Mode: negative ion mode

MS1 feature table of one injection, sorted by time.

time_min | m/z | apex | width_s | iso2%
5.85 | 484.083 | 4.1e0 | 4 | -
5.86 | 127.868 | 7.1e0 | 5 | -
5.86 | 601.262 | 6.6e0 | 4 | -
5.86 | 136.913 | 6.1e0 | 6 | -
5.86 | 405.225 | 3.0e0 | 4 | -
5.89 | 677.144 | 2.3e1 | 4 | -
5.89 | 102.952 | 1.7e1 | 8 | -
5.90 | 162.987 | 8.6e0 | 2 | -
5.93 | 787.264 | 1.4e1 | 3 | -
5.94 | 134.982 | 8.1e0 | 4 | -
5.94 | 890.316 | 3.0e0 | 3 | -
5.95 | 522.327 | 1.2e1 | 3 | -
5.96 | 959.288 | 3.3e1 | 7 | -
5.96 | 117.930 | 1.1e1 | 8 | -
5.96 | 679.139 | 6.1e0 | 4 | -
5.98 | 835.339 | 4.6e1 | 6 | -
5.98 | 223.062 | 1.4e1 | 6 | -
5.98 | 1122.173 | 7.1e0 | 5 | -
5.99 | 474.092 | 2.4e1 | 7 | -
5.99 | 336.041 | 2.0e1 | 7 | -
5.99 | 449.070 | 1.4e1 | 4 | -
6.00 | 496.099 | 4.4e1 | 7 | -
6.00 | 998.292 | 4.3e1 | 4 | -
6.00 | 578.034 | 3.9e1 | 7 | -
6.00 | 691.969 | 3.3e1 | 4 | -
6.00 | 571.027 | 2.6e1 | 3 | -
6.00 | 367.100 | 1.6e1 | 4 | -
6.00 | 1014.267 | 1.6e1 | 4 | -
6.00 | 1004.157 | 1.0e1 | 4 | -
6.00 | 957.252 | 6.1e0 | 4 | -
6.00 | 1008.150 | 3.2e1 | 3 | -
6.00 | 226.883 | 2.0e1 | 3 | -
6.00 | 874.260 | 1.3e1 | 3 | -
6.01 | 546.082 | 4.4e1 | 6 | -
6.01 | 290.987 | 1.2e1 | 4 | -
6.02 | 341.109 | 2.6e1 | 6 | -
6.02 | 625.014 | 1.6e1 | 4 | -
6.02 | 1061.145 | 1.0e1 | 5 | -
6.03 | 536.041 | 1.1e1 | 3 | -
6.04 | 532.036 | 3.1e1 | 8 | -
6.04 | 487.133 | 2.5e1 | 5 | -
6.04 | 112.985 | 8.1e0 | 12 | -
6.05 | 573.037 | 1.7e1 | 4 | -
6.05 | 765.386 | 1.1e1 | 3 | -
6.05 | 805.330 | 2.5e1 | 4 | -
6.05 | 371.118 | 2.5e1 | 4 | -
6.05 | 115.922 | 2.2e1 | 33 | -
6.05 | 592.030 | 1.5e1 | 3 | -
6.05 | 101.027 | 6.1e0 | 4 | -
6.06 | 430.125 | 4.4e1 | 5 | -
6.06 | 449.071 | 1.8e1 | 3 | -
6.06 | 579.030 | 1.0e1 | 3 | -
6.06 | 594.039 | 7.1e0 | 5 | -
6.06 | 693.088 | 5.7e0 | 5 | -
6.09 | 162.985 | 1.1e1 | 4 | -
6.09 | 134.992 | 8.7e0 | 3 | -
6.10 | 146.943 | 1.1e1 | 8 | -
6.11 | 429.184 | 2.0e1 | 5 | -
6.11 | 522.124 | 3.6e1 | 6 | -
6.11 | 590.160 | 5.1e0 | 5 | -
6.11 | 104.930 | 4.1e0 | 5 | -
6.12 | 102.948 | 2.4e1 | 12 | -
6.12 | 218.874 | 8.1e0 | 4 | -
6.13 | 519.325 | 2.8e1 | 7 | -
6.14 | 103.920 | 1.3e1 | 5 | -
6.15 | 125.876 | 1.1e1 | 4 | -
6.16 | 127.879 | 6.1e0 | 3 | -
6.16 | 137.011 | 4.2e1 | 19 | -
6.16 | 134.990 | 1.1e1 | 5 | -
6.16 | 174.870 | 5.1e0 | 5 | -
6.18 | 183.019 | 1.6e1 | 6 | -
6.19 | 146.940 | 1.6e1 | 5 | -
6.20 | 690.100 | 2.4e1 | 12 | -
6.20 | 114.939 | 7.1e0 | 3 | -
6.21 | 521.337 | 3.4e1 | 10 | -
6.21 | 133.010 | 5.1e0 | 6 | -
6.22 | 145.927 | 9.1e0 | 6 | -
6.22 | 118.991 | 7.0e0 | 5 | -
6.22 | 815.262 | 6.1e0 | 5 | -
6.22 | 678.149 | 8.1e0 | 6 | -
6.22 | 629.294 | 4.1e0 | 3 | -
6.23 | 123.904 | 8.1e0 | 8 | -
6.24 | 115.926 | 1.8e1 | 4 | -
6.24 | 737.106 | 1.2e1 | 6 | -
6.24 | 367.112 | 1.0e1 | 5 | -
6.24 | 160.855 | 6.1e0 | 6 | -
6.24 | 151.890 | 3.0e0 | 5 | -
6.25 | 145.927 | 9.1e0 | 6 | -
6.25 | 806.289 | 5.1e0 | 4 | -
6.26 | 173.870 | 8.7e0 | 5 | -
6.26 | 104.927 | 5.1e0 | 9 | -
6.26 | 820.328 | 4.1e0 | 5 | -
6.27 | 206.976 | 1.2e1 | 4 | -
6.27 | 101.946 | 6.9e0 | 5 | -
6.27 | 533.292 | 6.1e0 | 5 | -
6.27 | 736.091 | 1.2e1 | 6 | -
6.27 | 959.267 | 8.1e0 | 3 | -
6.27 | 805.312 | 7.1e0 | 9 | -
6.28 | 690.100 | 2.6e1 | 3 | -
6.28 | 559.331 | 5.1e0 | 5 | -
6.30 | 561.339 | 1.4e1 | 8 | -
6.31 | 127.870 | 7.1e0 | 4 | -
6.33 | 103.925 | 1.8e1 | 5 | -
6.33 | 160.845 | 5.1e0 | 7 | -
6.34 | 112.985 | 6.1e0 | 5 | -
6.35 | 677.150 | 1.6e1 | 3 | -
6.36 | 115.920 | 2.2e1 | 8 | -
6.36 | 145.936 | 9.4e0 | 3 | -
6.37 | 117.932 | 1.5e1 | 9 | -
6.37 | 173.872 | 9.7e0 | 2 | -
6.38 | 102.947 | 1.9e1 | 5 | -
6.38 | 179.110 | 3.9e1 | 9 | -
6.38 | 803.312 | 8.9e0 | 4 | -
6.39 | 136.906 | 7.2e0 | 4 | -
6.39 | 517.301 | 4.1e0 | 5 | -
6.41 | 146.939 | 1.3e1 | 9 | -
6.41 | 178.979 | 9.8e0 | 4 | -
6.43 | 114.936 | 1.0e1 | 6 | -
6.43 | 162.839 | 6.1e0 | 8 | -
6.43 | 134.901 | 5.1e0 | 4 | -
6.44 | 393.022 | 6.1e0 | 4 | -
6.44 | 103.922 | 1.6e1 | 3 | -
6.45 | 125.877 | 2.4e1 | 5 | -
6.47 | 621.343 | 6.1e0 | 4 | -
6.47 | 123.907 | 5.1e0 | 4 | -
6.48 | 623.191 | 2.3e1 | 5 | -
6.48 | 543.324 | 5.1e0 | 4 | -
6.49 | 115.923 | 2.1e1 | 10 | -
6.49 | 206.977 | 1.7e1 | 9 | -
6.49 | 160.839 | 5.2e0 | 5 | -
6.50 | 178.977 | 1.2e1 | 5 | -
6.50 | 480.142 | 8.1e0 | 2 | -
6.50 | 187.852 | 4.1e0 | 5 | -
6.52 | 478.128 | 4.1e1 | 6 | -
6.52 | 134.887 | 9.6e0 | 5 | -
6.53 | 115.919 | 1.7e1 | 7 | -
6.53 | 183.015 | 1.3e1 | 13 | -
6.53 | 218.880 | 5.2e0 | 4 | -
6.56 | 134.990 | 1.4e1 | 14 | -
6.57 | 137.010 | 4.4e1 | 15 | -
6.57 | 751.410 | 5.1e0 | 4 | -
6.58 | 100.932 | 1.4e1 | 6 | -
6.58 | 112.985 | 7.1e0 | 11 | -
6.58 | 545.333 | 6.1e0 | 5 | -
6.59 | 127.874 | 1.3e1 | 4 | -
6.60 | 115.923 | 2.9e1 | 4 | -
6.60 | 180.901 | 5.9e0 | 9 | -
6.60 | 429.809 | 3.0e0 | 5 | -
6.60 | 102.951 | 2.9e1 | 36 | -
6.60 | 603.343 | 1.6e1 | 7 | -
6.60 | 190.927 | 7.1e0 | 2 | -
6.60 | 119.918 | 3.0e0 | 5 | -
6.61 | 162.983 | 1.0e1 | 4 | -
6.61 | 217.875 | 6.7e0 | 3 | -
6.63 | 117.930 | 1.9e1 | 4 | -
6.63 | 605.373 | 8.1e0 | 4 | -
6.64 | 100.935 | 1.4e1 | 5 | -
6.65 | 217.869 | 6.1e0 | 8 | -
6.66 | 118.995 | 9.1e0 | 7 | -
6.66 | 492.116 | 1.2e1 | 5 | -
6.66 | 101.933 | 8.3e0 | 9 | -
6.66 | 521.347 | 5.1e0 | 5 | -
6.67 | 162.840 | 9.1e0 | 2 | -
6.67 | 145.933 | 9.1e0 | 9 | -
6.68 | 103.920 | 1.3e1 | 10 | -
6.68 | 162.899 | 5.1e0 | 5 | -
6.70 | 183.017 | 1.6e1 | 5 | -
6.70 | 135.899 | 7.1e0 | 6 | -
6.71 | 206.972 | 1.5e1 | 4 | -
6.71 | 144.928 | 1.1e1 | 4 | -
6.72 | 146.940 | 1.3e1 | 6 | -
6.73 | 115.924 | 2.3e1 | 9 | -
6.74 | 122.897 | 6.1e0 | 7 | -
6.75 | 188.861 | 4.1e0 | 4 | -
6.76 | 100.930 | 1.5e1 | 4 | -
6.76 | 178.983 | 1.4e1 | 6 | -
6.77 | 137.011 | 4.1e1 | 10 | -
6.77 | 677.156 | 1.2e1 | 4 | -
6.77 | 117.927 | 1.3e1 | 3 | -
6.77 | 168.844 | 4.1e0 | 4 | -
6.78 | 125.874 | 2.0e1 | 7 | -
6.79 | 444.139 | 3.9e1 | 12 | -
6.79 | 103.924 | 1.3e1 | 8 | -
6.79 | 144.928 | 8.1e0 | 5 | -
6.79 | 151.921 | 3.0e0 | 3 | -
6.82 | 178.976 | 1.0e1 | 2 | -
6.83 | 104.929 | 4.1e0 | 4 | -
6.84 | 162.984 | 1.4e1 | 10 | -
6.84 | 101.934 | 5.2e0 | 5 | -
6.86 | 492.095 | 1.1e1 | 4 | -
6.86 | 134.896 | 9.1e0 | 6 | -
6.86 | 123.905 | 6.1e0 | 6 | -
6.87 | 445.146 | 8.1e0 | 4 | -
6.87 | 503.327 | 6.1e0 | 4 | -
6.87 | 112.985 | 5.1e0 | 6 | -
6.88 | 127.872 | 1.6e1 | 16 | -
6.88 | 178.975 | 7.1e0 | 5 | -
6.89 | 100.935 | 1.9e1 | 11 | -
6.90 | 173.872 | 8.1e0 | 7 | -
6.90 | 151.880 | 5.1e0 | 4 | -
